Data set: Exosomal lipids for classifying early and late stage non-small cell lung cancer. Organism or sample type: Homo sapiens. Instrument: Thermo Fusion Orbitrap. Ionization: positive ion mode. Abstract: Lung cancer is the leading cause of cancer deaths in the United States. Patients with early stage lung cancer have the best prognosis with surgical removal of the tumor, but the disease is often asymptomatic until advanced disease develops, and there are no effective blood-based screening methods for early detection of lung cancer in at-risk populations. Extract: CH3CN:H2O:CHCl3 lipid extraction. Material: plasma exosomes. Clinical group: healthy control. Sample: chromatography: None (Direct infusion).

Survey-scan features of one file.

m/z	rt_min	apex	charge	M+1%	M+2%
646.401	3.20	1.0e5	-	-	-
630.406	3.20	1.0e5	-	-	-
690.427	3.20	1.0e5	-	-	-
355.220	3.20	9.9e4	-	-	-
628.383	3.20	9.7e4	2	67	-
203.107	3.20	9.5e4	-	-	-
876.589	3.20	9.4e4	-	-	-
670.510	3.20	9.4e4	-	-	-
654.515	3.20	9.1e4	-	-	-
563.467	3.20	9.0e4	-	-	-
498.327	3.20	8.7e4	-	-	-
545.457	3.20	8.7e4	-	-	-
1058.919	3.20	8.7e4	-	-	-
533.457	3.20	8.6e4	-	-	-
662.432	3.20	8.6e4	-	-	-
443.273	3.20	8.5e4	-	-	-
581.598	3.20	8.5e4	-	-	-
490.286	3.20	8.4e4	-	-	-
594.509	3.20	8.4e4	-	-	-
558.312	3.20	8.3e4	-	-	-
710.417	3.20	8.2e4	-	-	-
314.269	3.20	8.0e4	-	-	-
203.143	3.20	7.8e4	-	-	-
335.223	3.20	7.6e4	-	-	-
270.243	3.20	7.6e4	-	-	-
612.496	3.20	7.5e4	-	-	-
534.348	3.20	7.4e4	-	-	-
309.279	3.20	7.4e4	-	-	-
294.240	3.20	7.2e4	-	-	-
301.285	3.20	6.8e4	-	-	-
333.207	3.20	6.3e4	-	-	-
706.459	3.20	6.3e4	-	-	-
240.152	3.20	6.2e4	-	-	-
458.296	3.20	6.1e4	-	-	-
340.197	3.20	6.0e4	-	-	-
300.253	3.20	5.7e4	-	-	-
693.484	3.20	5.6e4	-	-	-
226.951	3.29	5.2e5	-	-	-
430.914	3.29	5.0e5	-	-	-
566.889	3.29	4.0e5	-	-	-
498.901	3.29	4.0e5	-	-	-
428.249	3.29	3.6e5	1	22	-
548.504	3.29	3.6e5	1	42	-
362.926	3.29	3.1e5	-	-	-
473.399	3.29	2.8e5	1	30	-
236.173	3.29	2.1e5	-	-	-
702.863	3.29	1.9e5	-	-	-
386.238	3.29	1.8e5	-	-	-
582.458	3.29	1.6e5	-	-	-
333.204	3.29	1.4e5	-	-	-
275.162	3.29	1.1e5	-	-	-
494.405	3.29	1.1e5	-	-	-
411.222	3.29	1.0e5	-	-	-
452.278	3.29	1.0e5	-	-	-
228.232	3.29	9.2e4	-	-	-
357.236	3.29	9.2e4	-	-	-
540.889	3.29	9.1e4	-	-	-
258.170	3.29	7.5e4	-	-	-
410.472	3.29	6.8e4	-	-	-
674.432	3.29	6.2e4	-	-	-
207.138	3.29	6.1e4	-	-	-
311.222	3.29	6.0e4	-	-	-
737.436	3.29	5.2e4	-	-	-
388.254	3.38	3.2e6	1	18	-
195.102	3.38	2.6e6	1	11	-
344.228	3.38	2.0e6	1	14	-
272.258	3.38	2.6e5	-	-	-
518.317	3.38	2.4e5	-	-	-
700.484	3.38	2.3e5	1	42	-
282.279	3.38	2.2e5	-	-	-
302.269	3.38	2.0e5	-	-	-
652.500	3.38	1.7e5	-	-	-
694.496	3.38	1.4e5	1	50	-
432.368	3.38	1.2e5	-	-	-
417.369	3.38	1.2e5	-	-	-
610.489	3.38	1.0e5	-	-	-
542.354	3.38	9.8e4	-	-	-
714.536	3.38	8.6e4	-	-	-
491.410	3.38	8.1e4	-	-	-
303.193	3.38	8.1e4	-	-	-
740.552	3.38	7.8e4	-	-	-
269.175	3.38	7.6e4	-	-	-
698.541	3.38	7.4e4	-	-	-
455.249	3.38	7.0e4	-	-	-
524.379	3.38	6.9e4	-	-	-
522.437	3.38	6.9e4	-	-	-
328.248	3.38	6.8e4	-	-	-
283.263	3.38	6.5e4	-	-	-
489.394	3.38	6.5e4	-	-	-
872.558	3.38	6.2e4	-	-	-
533.348	3.38	6.1e4	-	-	-
199.133	3.38	5.9e4	-	-	-
780.459	3.38	5.7e4	-	-	-
295.227	3.38	5.6e4	-	-	-
223.096	3.38	5.5e4	-	-	-
223.169	3.38	5.4e4	-	-	-
197.117	3.38	5.0e4	-	-	-
446.260	3.38	4.8e4	-	-	-
219.174	3.47	3.0e6	1	15	-
193.122	3.47	1.9e6	1	10	23
300.202	3.47	1.1e6	1	11	-
221.154	3.47	8.6e5	1	13	-
209.117	3.47	4.7e5	-	-	-
179.107	3.47	4.6e5	-	-	-
256.175	3.47	4.5e5	-	-	-
255.159	3.47	4.1e5	-	-	-
578.514	3.47	3.9e5	1	40	-
249.185	3.47	3.3e5	1	19	-
223.133	3.47	2.8e5	-	-	-
283.190	3.47	2.4e5	-	-	-
217.159	3.47	2.2e5	-	-	-
225.112	3.47	2.0e5	-	-	-
239.128	3.47	1.9e5	-	-	-
277.216	3.47	1.7e5	-	-	-
241.143	3.47	1.7e5	-	-	-
253.180	3.47	1.4e5	-	-	-
473.279	3.47	1.4e5	-	-	-
291.195	3.47	1.4e5	-	-	-
331.224	3.47	1.4e5	-	-	-
251.164	3.47	1.3e5	-	-	-
574.380	3.47	1.3e5	-	-	-
207.174	3.47	1.2e5	-	-	-
399.246	3.47	1.2e5	-	-	-
271.154	3.47	1.2e5	-	-	-
377.233	3.47	1.1e5	-	-	-
237.148	3.47	1.1e5	-	-	-
191.107	3.47	1.1e5	-	-	-
692.480	3.47	1.1e5	-	-	-
225.149	3.47	1.0e5	-	-	-
265.180	3.47	9.9e4	-	-	-
1057.916	3.47	9.4e4	-	-	-
281.175	3.47	9.1e4	-	-	-
267.195	3.47	9.1e4	-	-	-
253.143	3.47	9.0e4	-	-	-
269.138	3.47	8.5e4	-	-	-
285.170	3.47	8.3e4	-	-	-
309.206	3.47	8.0e4	-	-	-
299.185	3.47	7.9e4	-	-	-
281.211	3.47	7.8e4	-	-	-
540.832	3.47	7.3e4	-	-	-
270.206	3.47	7.0e4	-	-	-
313.201	3.47	6.8e4	-	-	-
379.249	3.47	6.0e4	-	-	-
233.154	3.47	6.0e4	-	-	-
227.128	3.47	5.9e4	-	-	-
255.123	3.47	5.9e4	-	-	-
161.096	3.56	3.4e5	-	-	-
167.070	3.56	1.2e5	-	-	-
650.396	3.56	1.1e5	-	-	-
282.191	3.56	9.6e4	-	-	-
312.253	3.56	9.5e4	-	-	-
267.159	3.56	8.3e4	-	-	-
180.138	3.56	8.1e4	-	-	-
326.233	3.56	7.6e4	-	-	-
342.264	3.56	7.5e4	-	-	-
340.285	3.56	6.2e4	-	-	-
384.311	3.56	5.6e4	-	-	-
202.070	4.03	3.6e2	-	-	-
202.078	4.12	5.0e5	1	18	-
203.085	4.12	1.4e5	-	-	-
206.105	4.12	3.9e2	-	-	-
204.093	4.22	7.1e3	-	-	-
203.085	4.32	1.4e5	-	-	-
1213.074	4.32	2.2e3	-	-	-
202.081	4.32	2.0e3	-	-	-
1213.093	4.32	9.4e2	-	-	-
190.065	4.32	8.7e2	-	-	-
1584.409	4.32	7.7e2	-	-	-
958.490	4.32	7.3e2	-	-	-
776.374	4.32	6.9e2	-	-	-
345.048	4.32	4.7e2	-	-	-
201.644	4.32	3.4e2	-	-	-
216.076	4.32	3.2e2	-	-	-
202.078	4.42	5.1e5	1	18	-
1213.170	4.42	1.1e3	-	-	-
958.548	4.42	3.0e2	-	-	-
1213.060	4.52	1.2e3	-	-	-
1213.104	4.52	1.1e3	-	-	-
1213.155	4.52	1.0e3	2	105	-
1213.027	4.52	6.4e2	-	-	-
203.080	4.52	5.5e2	-	-	-
178.078	4.52	4.5e2	-	-	-
776.400	4.52	4.2e2	-	-	-
345.055	4.52	4.2e2	-	-	-
345.077	4.52	4.1e2	-	-	-
1584.536	4.52	3.9e2	-	-	-
1584.517	4.52	3.3e2	-	-	-
345.064	4.52	3.3e2	-	-	-
1213.132	4.61	1.6e3	-	-	-
1213.666	4.61	5.7e2	-	-	-
958.474	4.61	4.7e2	-	-	-
459.387	4.61	4.0e2	-	-	-
1570.312	4.61	3.5e2	-	-	-
958.519	4.61	3.4e2	-	-	-
202.080	4.71	1.0e3	-	-	-
193.101	4.71	3.0e2	-	-	-
218.073	4.81	5.7e2	-	-	-
202.078	4.91	5.0e5	-	-	-
678.479	5.29	4.6e6	1	37	4
722.505	5.29	4.2e6	1	40	7
